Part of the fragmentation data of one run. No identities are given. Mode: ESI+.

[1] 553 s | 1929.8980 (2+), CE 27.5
Ion m/z	Abund
465.240	3
575.505	15
576.510	4
597.487	67
598.491	20
599.492	2
601.522	4
623.503	19
624.507	5
721.480	59
722.483	18
723.485	2
747.495	17
748.497	5
772.587	4
780.554	100
781.558	32
782.558	4
806.569	23
807.574	7
1538.111	5
1539.120	4
1564.140	3

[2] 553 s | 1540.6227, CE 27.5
Ion m/z	Abund
125.000	3
146.982	7
184.074	100
198.090	3
502.331	2
597.487	4
598.490	4
721.482	2
722.482	2
782.565	2

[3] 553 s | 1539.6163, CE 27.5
Ion m/z	Abund
125.000	3
146.982	68
147.985	3
184.074	100
198.090	9
465.238	3
575.506	16
576.509	13
597.487	60
598.490	45
599.493	3
721.481	31
722.484	24
723.484	3
758.565	3
780.554	27
781.558	23
782.558	5

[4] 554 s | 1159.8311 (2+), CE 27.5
Ion m/z	Abund
184.073	3
198.090	3
405.229	2
460.303	3
462.040	2
465.242	5
507.341	4
575.506	27
576.508	5
597.487	100
598.492	21
721.480	70
722.483	20
780.554	72
781.555	26

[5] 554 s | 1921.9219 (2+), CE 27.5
Ion m/z	Abund
304.937	5
575.509	10
597.487	25
598.491	16
721.485	16
722.485	12
728.770	6
758.570	100
759.580	44
760.575	8
780.557	38
781.552	21
782.562	10
784.460	8
784.588	69
785.596	23
806.571	15
807.577	8
896.492	6
1471.318	6
1516.146	12
1527.496	6
1542.144	20
1543.156	14
1544.088	6
1775.957	7
3444.799	7

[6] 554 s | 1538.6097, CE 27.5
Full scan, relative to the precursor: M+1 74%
Ion m/z	Abund
146.982	74
184.074	5
198.090	7
465.239	5
575.504	31
597.487	100
598.491	11
721.481	52
722.483	5
780.554	45
781.555	7

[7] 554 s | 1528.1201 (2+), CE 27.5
Ion m/z	Abund
209.830	8
478.331	27
502.332	62
503.339	19
503.827	10
575.505	40
576.518	12
597.486	83
598.489	36
721.479	55
722.482	31
758.571	56
759.579	31
780.550	100
781.559	60
1149.378	16
1528.123	30
1740.649	12
2086.682	13

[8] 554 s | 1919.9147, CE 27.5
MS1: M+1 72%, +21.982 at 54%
Ion m/z	Abund
146.982	31
184.074	100
185.077	2
198.089	11
374.542	2
434.195	2
465.241	3
478.334	6
502.329	5
537.832	3
575.504	10
576.509	9
597.488	54
598.492	22
599.496	7
623.508	6
721.481	27
722.483	15
723.485	5
747.490	3
758.572	8
780.554	28
781.555	18
782.562	6
806.569	3

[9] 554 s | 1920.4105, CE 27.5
Ion m/z	Abund
146.982	15
184.074	100
185.077	4
198.090	10
502.331	6
507.470	2
575.509	6
576.506	3
597.486	23
598.493	12
599.282	2
599.501	3
623.507	5
721.026	2
721.483	14
722.486	7
746.757	2
747.490	2
758.572	8
780.551	16
781.556	12
782.558	3
806.575	3
807.569	3
866.703	2
1602.289	2

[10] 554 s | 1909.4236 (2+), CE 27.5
Ion m/z	Abund
281.466	6
348.411	6
597.491	14
600.403	9
681.504	10
721.481	11
758.573	100
759.576	61
760.580	14
771.710	8
772.589	8
780.550	15
781.556	15
784.590	30
785.585	16
798.592	10
800.392	9
1516.145	16
1517.142	14
1518.155	11
1542.148	9
1775.307	10

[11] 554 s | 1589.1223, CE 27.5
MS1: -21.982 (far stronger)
Ion m/z	Abund
109.556	10
138.975	10
146.982	100
173.947	11
184.074	79
198.089	27
216.454	12
358.978	16
463.124	17
471.519	17
511.816	15
597.491	72
598.494	33
601.522	25
606.438	16
621.487	36
623.504	63
647.504	50
648.505	35
673.528	18
721.487	29
747.502	22
780.556	28
806.570	42
807.583	24

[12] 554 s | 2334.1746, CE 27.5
Ion m/z	Abund
184.074	100
198.090	41
219.099	7
287.535	8
381.521	9
398.272	9
401.662	9
478.330	14
502.330	32
504.348	24
505.341	8
510.334	11
559.117	10
575.509	18
597.485	92
598.494	23
601.524	11
621.102	9
621.488	17
623.504	62
624.512	13
628.233	10
665.818	10
713.220	10
721.477	63
722.491	15
747.494	41
780.554	76
781.559	19
791.059	16
806.571	35
807.572	15
838.003	11
1556.138	12
2007.259	12
2170.577	13

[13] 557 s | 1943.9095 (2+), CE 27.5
Ion m/z	Abund
465.242	5
507.412	2
575.505	16
576.509	4
597.487	83
598.491	18
601.521	12
602.526	3
623.504	53
624.507	14
721.481	66
722.484	21
747.496	43
748.499	12
772.586	3
780.554	100
781.557	35
782.554	3
784.586	2
806.570	65
807.573	21
1538.122	4
1539.117	3
1564.147	6
1565.137	3
1597.167	2
1887.024	2

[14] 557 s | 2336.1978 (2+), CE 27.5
Ion m/z	Abund
465.241	3
575.504	13
576.510	4
597.487	62
598.490	18
599.494	3
601.521	12
602.527	5
621.495	4
623.503	58
624.508	21
625.509	2
721.352	3
721.480	52
722.486	19
747.496	53
748.498	15
749.503	2
772.586	6
780.554	100
781.556	36
782.562	8
798.611	5
804.563	3
805.559	2
806.569	84
807.573	35
808.581	6
1538.138	4
1539.121	3
1564.148	10
1565.138	8
1566.143	3
1590.168	3
1591.160	3
4505.891	2

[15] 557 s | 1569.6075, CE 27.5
Ion m/z	Abund
125.000	3
184.074	100
185.077	7
784.588	2
785.591	2

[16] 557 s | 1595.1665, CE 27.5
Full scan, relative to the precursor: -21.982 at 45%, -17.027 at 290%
Ion m/z	Abund
125.000	4
146.982	3
184.074	100
185.078	12
186.078	4
198.090	5
502.331	7
504.347	3
623.503	2

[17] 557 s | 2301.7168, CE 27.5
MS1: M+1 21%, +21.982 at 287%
Ion m/z	Abund
184.074	100
185.077	4
198.089	3
758.572	4
759.583	3
784.593	5
2058.139	2

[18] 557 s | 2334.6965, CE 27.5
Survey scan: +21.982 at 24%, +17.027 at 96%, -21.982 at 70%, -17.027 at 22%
Ion m/z	Abund
167.881	5
184.074	100
190.449	6
198.089	30
225.795	6
290.652	8
391.215	7
439.888	6
502.330	13
540.492	7
571.809	9
575.504	35
597.486	96
598.494	24
601.521	18
621.485	11
623.503	80
624.505	13
711.358	8
721.481	70
722.493	15
745.485	10
747.495	51
748.494	9
758.573	8
780.552	80
781.555	18
782.567	12
804.562	9
806.571	69
1305.090	8

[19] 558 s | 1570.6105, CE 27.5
Ion m/z	Abund
125.000	3
184.074	100
185.077	11
186.078	2
198.090	2
785.591	2

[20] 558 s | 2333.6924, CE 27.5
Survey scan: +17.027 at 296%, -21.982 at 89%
Ion m/z	Abund
184.074	100
198.090	14
203.136	5
277.063	6
284.581	7
316.248	7
395.644	6
488.297	8
502.333	10
575.507	9
597.488	26
598.496	14
621.485	8
623.506	18
721.488	18
747.497	18
780.552	28
782.546	10
806.571	17
839.236	9
2098.046	9

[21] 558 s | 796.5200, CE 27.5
Ion m/z	Abund
86.097	8
91.947	2
91.954	6
162.956	6
184.074	100

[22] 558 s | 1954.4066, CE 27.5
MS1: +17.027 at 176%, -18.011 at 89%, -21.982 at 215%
Ion m/z	Abund
146.982	12
172.560	7
184.074	100
198.089	34
199.600	9
246.558	10
335.282	12
473.094	13
478.332	15
502.331	53
504.350	22
575.984	14
597.492	22
619.143	13
623.509	25
759.137	12
804.059	16
1198.417	14

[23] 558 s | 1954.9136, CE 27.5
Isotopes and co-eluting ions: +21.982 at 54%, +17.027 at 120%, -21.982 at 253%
Ion m/z	Abund
136.361	8
138.293	9
140.749	10
146.982	35
171.255	9
184.074	100
198.089	53
217.670	10
232.956	13
266.020	12
293.576	13
465.237	14
478.339	17
489.515	14
502.264	15
502.332	54
503.337	20
504.347	22
556.898	15
575.506	17
597.488	63
601.519	20
623.505	58
663.954	17
721.483	46
747.502	28
780.554	46
806.574	39
1208.849	19
1873.456	24

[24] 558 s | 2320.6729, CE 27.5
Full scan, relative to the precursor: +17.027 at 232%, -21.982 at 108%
Ion m/z	Abund
184.074	100
198.089	13
220.792	9
244.371	9
248.103	10
318.716	9
326.265	11
339.688	11
597.484	16
721.478	15
780.556	23
2206.499	17

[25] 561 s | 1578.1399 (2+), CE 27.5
Ion m/z	Abund
465.241	6
575.506	9
576.508	3
597.487	40
598.488	12
599.501	5
601.521	20
602.525	7
621.490	3
623.502	100
624.505	42
625.511	5
647.504	3
721.480	26
722.485	11
734.627	2
747.497	64
748.499	30
749.502	3
758.574	2
780.554	44
781.557	15
782.562	3
784.599	2
804.553	3
805.565	2
806.570	90
807.573	46
808.577	7

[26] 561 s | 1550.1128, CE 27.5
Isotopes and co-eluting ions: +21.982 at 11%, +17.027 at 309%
Ion m/z	Abund
125.000	3
184.074	100
784.595	4

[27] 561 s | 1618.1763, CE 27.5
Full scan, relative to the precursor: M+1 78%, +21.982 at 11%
Ion m/z	Abund
125.000	3
146.982	3
184.074	100
507.237	2
623.506	2
784.590	2

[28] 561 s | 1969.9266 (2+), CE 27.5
Ion m/z	Abund
465.239	3
575.502	6
576.508	3
597.487	27
598.489	8
599.500	3
601.521	16
602.526	3
621.489	4
622.490	2
623.503	82
624.506	26
625.516	3
647.503	5
648.505	3
721.481	23
722.484	9
723.496	2
747.495	67
748.499	21
749.509	3
771.506	2
780.554	36
781.555	15
782.566	4
804.556	5
805.555	3
806.569	100
807.573	33
808.574	7
830.570	4
831.569	2
1564.112	3
1566.166	2
1590.143	4
1591.171	3

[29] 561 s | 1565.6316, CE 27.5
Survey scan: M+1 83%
Ion m/z	Abund
125.000	3
146.982	79
184.074	100
188.009	2
198.090	11
465.240	5
466.244	2
502.329	2
575.505	15
576.508	9
597.487	50
598.491	35
599.494	3
601.523	11
602.524	9
623.503	55
624.506	39
625.508	5
721.480	22
722.484	20
747.495	26
748.501	18
780.552	23
781.557	17
782.566	4
806.570	19
807.572	18
808.588	3

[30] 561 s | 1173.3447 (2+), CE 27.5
Ion m/z	Abund
183.956	3
184.074	5
186.708	2
198.088	6
198.800	2
232.202	2
502.327	3
549.861	3
575.504	26
576.509	11
597.488	100
598.490	51
599.495	8
601.523	13
602.528	5
623.502	55
623.592	5
624.507	28
658.259	3
721.481	60
722.481	38
723.490	7
747.497	26
748.495	14
749.506	4
780.554	68
781.558	44
782.554	7
806.573	25
807.572	25
1093.572	4
1303.415	4

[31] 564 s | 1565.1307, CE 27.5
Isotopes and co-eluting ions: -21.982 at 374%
Ion m/z	Abund
146.982	100
147.985	2
184.074	41
198.089	11
465.238	8
575.506	19
576.511	9
597.487	67
598.492	41
599.498	3
601.522	16
602.526	11
621.490	4
623.503	71
624.506	42
715.876	2
721.480	39
722.484	21
723.485	2
747.495	34
748.502	23
780.552	30
781.557	22
782.578	2
806.570	26
807.572	20
1063.163	2
1185.456	2
1251.154	2
1288.946	2

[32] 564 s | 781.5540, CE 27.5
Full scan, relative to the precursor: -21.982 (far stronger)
Ion m/z	Abund
57.070	3
81.070	4
83.086	3
86.097	30
87.100	4
91.954	2
95.086	3
146.982	100
147.986	6
184.074	40
466.239	3
575.501	3
576.508	18
597.487	6
598.491	46
722.484	10
781.565	4

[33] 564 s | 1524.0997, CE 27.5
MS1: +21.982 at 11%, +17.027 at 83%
Ion m/z	Abund
125.000	3
184.074	100
185.077	5

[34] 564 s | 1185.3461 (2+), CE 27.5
Ion m/z	Abund
184.074	2
198.089	5
465.240	5
466.242	2
575.508	13
576.511	2
597.487	46
598.491	16
599.498	2
601.521	20
602.525	8
621.492	4
623.503	100
624.507	28
648.506	2
649.514	3
721.482	32
722.483	12
745.478	2
747.496	55
748.496	17
778.325	2
780.555	36
781.549	12
806.569	63
807.573	21
1025.267	3
1459.024	2
1777.274	2
2073.553	3

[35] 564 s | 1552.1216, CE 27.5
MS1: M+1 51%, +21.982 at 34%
Ion m/z	Abund
125.000	4
146.982	20
184.074	100
185.078	10
198.090	3
507.206	3
507.413	2
566.599	2
575.507	6
597.488	22
598.494	6
623.500	8
624.506	3
721.482	11
722.482	5
747.499	3
780.550	12
781.554	5
785.594	3
806.570	4
1098.878	2

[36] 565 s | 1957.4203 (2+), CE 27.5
Ion m/z	Abund
274.792	3
346.471	4
459.522	3
465.241	5
526.786	4
550.409	4
575.509	16
597.487	52
598.490	19
601.521	11
602.529	6
615.009	4
621.488	7
623.503	78
624.505	35
721.483	45
722.479	24
745.482	5
747.497	62
748.502	29
775.595	5
779.361	6
780.553	81
781.557	36
782.567	8
784.583	8
804.553	6
806.569	100
807.573	39
808.579	13
1094.673	5
1528.274	5
1556.907	5
1565.136	6
1712.481	5

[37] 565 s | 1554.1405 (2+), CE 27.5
Ion m/z	Abund
346.967	15
383.801	15
400.298	16
478.338	16
502.332	30
507.348	21
597.492	95
598.494	33
619.273	18
623.503	53
624.510	38
647.509	30
721.477	86
722.488	44
747.501	41
758.579	57
780.551	100
781.561	58
784.585	43
785.586	31
796.585	36
806.567	60
807.575	41
1554.150	31
1600.926	23
2122.120	27
2314.760	23
2724.739	24

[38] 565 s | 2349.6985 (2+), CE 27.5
Ion m/z	Abund
400.734	9
403.303	8
575.507	14
597.488	33
598.494	14
601.520	13
602.522	9
623.503	79
624.508	22
721.480	34
722.486	16
747.497	57
748.495	36
780.556	76
781.549	43
804.546	10
806.572	100
807.574	67
808.576	15
825.404	11
1858.544	11
3269.817	13
3463.260	14

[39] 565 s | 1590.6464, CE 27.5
Ion m/z	Abund
146.982	59
184.074	44
198.089	9
465.239	4
575.508	2
597.486	7
598.495	5
601.520	23
621.489	3
622.491	3
623.502	100
624.505	17
625.511	5
647.510	5
648.515	3
649.516	3
721.481	3
747.496	49
748.504	6
780.547	3
781.568	2
806.570	42
807.577	6

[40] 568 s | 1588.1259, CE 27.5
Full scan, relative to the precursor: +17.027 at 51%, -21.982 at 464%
Ion m/z	Abund
113.908	3
125.000	4
131.160	2
146.982	59
160.047	3
184.074	100
185.076	4
198.089	13
276.055	3
320.869	3
323.238	3
465.246	5
521.350	4
575.505	7
592.533	11
593.545	4
597.490	40
598.490	6
601.523	6
621.489	7
623.499	18
624.508	5
625.525	5
647.503	72
648.505	11
649.517	7
716.520	9
721.478	22
722.491	4
747.502	8
771.494	26
780.555	12
806.575	8
830.573	15
832.596	6
900.973	5

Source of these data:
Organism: Mus musculus
Mass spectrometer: Thermo Q Exactive Orbitrap
Treatment: vehicle
Medium: high-fat diet
Material: blood plasma
Run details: sample source: Plasma; diet: HFD; chromatography: Reversed phase; Thermo Acclaim C30 (150 x 2.1mm,3um)
Dataset: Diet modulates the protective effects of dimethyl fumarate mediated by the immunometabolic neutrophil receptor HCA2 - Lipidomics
